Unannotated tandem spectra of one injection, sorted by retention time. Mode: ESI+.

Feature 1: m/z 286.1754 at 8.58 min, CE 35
vs 50-100%: [286.1753]
s 20-50%: [70.0650 / 103.0253 / 143.8940 / 246.0229 / 256.3144 / 258.0211]

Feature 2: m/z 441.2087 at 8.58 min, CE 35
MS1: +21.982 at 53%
vs 50-100%: [70.0647]
s 20-50%: [93.9275 / 130.1566 / 188.1027]
m 5-20%: [202.1625]

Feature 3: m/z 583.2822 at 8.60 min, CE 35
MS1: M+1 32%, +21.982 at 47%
vs 50-100%: [296.1232 / 367.1608 / 424.1819 / 495.2186]
m 5-20%: [84.8741 / 89.0591 / 181.0601 / 226.1177 / 268.1276 / 269.2768 / 282.2787 / 307.8793 / 310.0545 / 339.1645 / 566.2496]

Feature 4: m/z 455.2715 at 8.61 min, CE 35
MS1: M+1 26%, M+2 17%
vs 50-100%: [455.2713]
m 5-20%: [70.0648 / 72.0804 / 100.0013 / 109.8900 / 197.0920 / 216.0963 / 254.1124 / 341.2153 / 353.2119]

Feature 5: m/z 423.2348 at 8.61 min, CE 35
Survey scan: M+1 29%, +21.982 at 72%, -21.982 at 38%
vs 50-100%: [70.0648 / 354.1764 / 423.2328]
s 20-50%: [71.0934 / 125.9391 / 127.0861 / 133.0851 / 145.9735 / 204.9564 / 226.1183 / 233.0264 / 309.7620 / 326.0994 / 383.1344 / 410.7319]

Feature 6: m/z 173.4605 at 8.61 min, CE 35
vs 50-100%: [108.1111 / 134.1737 / 147.3240 / 147.3418 / 147.3510 / 147.3610 / 147.3713 / 155.2585 / 173.4619]
s 20-50%: [74.1385 / 123.6573 / 145.3916 / 147.3327 / 147.3797]

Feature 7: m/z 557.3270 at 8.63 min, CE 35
vs 50-100%: [89.0592 / 557.3251]
s 20-50%: [127.0862 / 133.0852 / 141.1078 / 155.0805 / 195.0760 / 254.1120 / 343.1981 / 346.9637 / 531.8230 / 553.0483]

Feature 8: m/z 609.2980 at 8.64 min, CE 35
vs 50-100%: [80.9965 / 82.9798 / 142.1041 / 197.1278 / 211.9141 / 216.8137 / 233.0687 / 296.1219 / 337.0179 / 424.1814 / 454.1047 / 480.2527]

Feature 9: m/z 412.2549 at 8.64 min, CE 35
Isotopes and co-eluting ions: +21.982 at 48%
vs 50-100%: [70.0649 / 87.0437 / 119.9320 / 132.9871 / 186.1324 / 242.1490]
s 20-50%: [86.9717 / 93.0189 / 184.1407 / 248.0564 / 368.3693 / 405.1509]

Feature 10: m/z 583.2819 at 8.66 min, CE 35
vs 50-100%: [89.0594 / 94.9071 / 160.9282 / 290.2065 / 296.1223 / 299.3592 / 328.7392 / 424.1794 / 495.2199]
s 20-50%: [144.9338 / 174.0221 / 186.0930 / 193.9234]

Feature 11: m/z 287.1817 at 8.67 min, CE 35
vs 50-100%: [287.1815]
s 20-50%: [72.0804 / 86.0598 / 114.1020 / 234.1215]

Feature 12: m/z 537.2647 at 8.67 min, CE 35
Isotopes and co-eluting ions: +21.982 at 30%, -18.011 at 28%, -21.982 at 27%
vs 50-100%: [95.0541 / 282.2787 / 296.1232 / 339.2014 / 494.0723]
s 20-50%: [75.9678 / 102.0736 / 263.1750 / 268.1276 / 347.1520 / 354.0038 / 466.1888]

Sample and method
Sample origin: Homo sapiens
Instrument: Obitrap ID-X Tribrid
Method: HILIC, positive ESI, metabolomics
Time: 834 days post-mortem
Material: tibial bone
Decomposition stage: Skeletonised
Clinical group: deceased body donor
Project: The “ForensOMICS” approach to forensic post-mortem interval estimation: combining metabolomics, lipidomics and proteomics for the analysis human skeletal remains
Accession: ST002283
